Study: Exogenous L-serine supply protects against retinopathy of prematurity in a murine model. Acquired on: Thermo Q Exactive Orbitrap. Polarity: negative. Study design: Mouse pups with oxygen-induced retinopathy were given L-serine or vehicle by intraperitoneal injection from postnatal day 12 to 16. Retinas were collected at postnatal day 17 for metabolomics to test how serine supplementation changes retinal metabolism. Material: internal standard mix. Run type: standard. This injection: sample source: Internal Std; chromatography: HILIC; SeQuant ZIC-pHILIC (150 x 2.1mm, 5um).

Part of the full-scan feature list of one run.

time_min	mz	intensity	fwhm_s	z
0.71	256.1191	1.2e4	22	-
0.71	109.0599	1.2e4	31	-
0.71	135.9436	1.1e4	14	-
0.71	184.0694	1.1e4	10	-
0.71	100.6943	9.3e3	17	-
0.73	310.9008	3.3e4	45	-
0.73	107.0600	2.2e4	37	-
0.73	84.7878	1.9e4	58	-
0.73	88.5004	1.7e4	54	-
0.73	305.1256	1.6e4	21	-
0.73	182.0556	1.5e4	27	-
0.73	265.1196	1.4e4	22	-
0.73	194.0557	1.4e4	9	-
0.73	257.0780	1.4e4	18	-
0.73	214.8316	1.2e4	13	-
0.73	139.0134	9.6e3	8	-
0.75	78.3944	2.1e4	39	-
0.75	221.9791	1.8e4	37	-
0.75	254.1035	1.6e4	70	-
0.75	323.1674	1.5e4	27	-
0.75	254.2194	1.5e4	27	-
0.75	72.0078	1.2e4	28	-
0.78	145.0141	1.3e4	20	-
0.78	906.2351	1.1e4	58	-
0.80	129.0443	2.8e4	21	-
0.80	284.1252	1.9e4	26	-
0.80	221.1030	1.7e4	22	-
0.80	271.1301	1.7e4	13	-
0.80	276.0990	1.5e4	21	-
0.80	221.0666	1.5e4	14	-
0.80	180.0400	1.5e4	17	-
0.80	155.0447	1.4e4	12	-
0.80	165.0654	1.3e4	32	-
0.80	126.0182	1.3e4	8	-
0.80	208.0826	1.2e4	14	-
0.80	211.0612	1.1e4	6	-
0.80	168.0400	1.0e4	28	-
0.82	259.0937	2.5e4	16	-
0.82	125.0535	1.7e4	25	-
0.82	217.0910	1.6e4	13	-
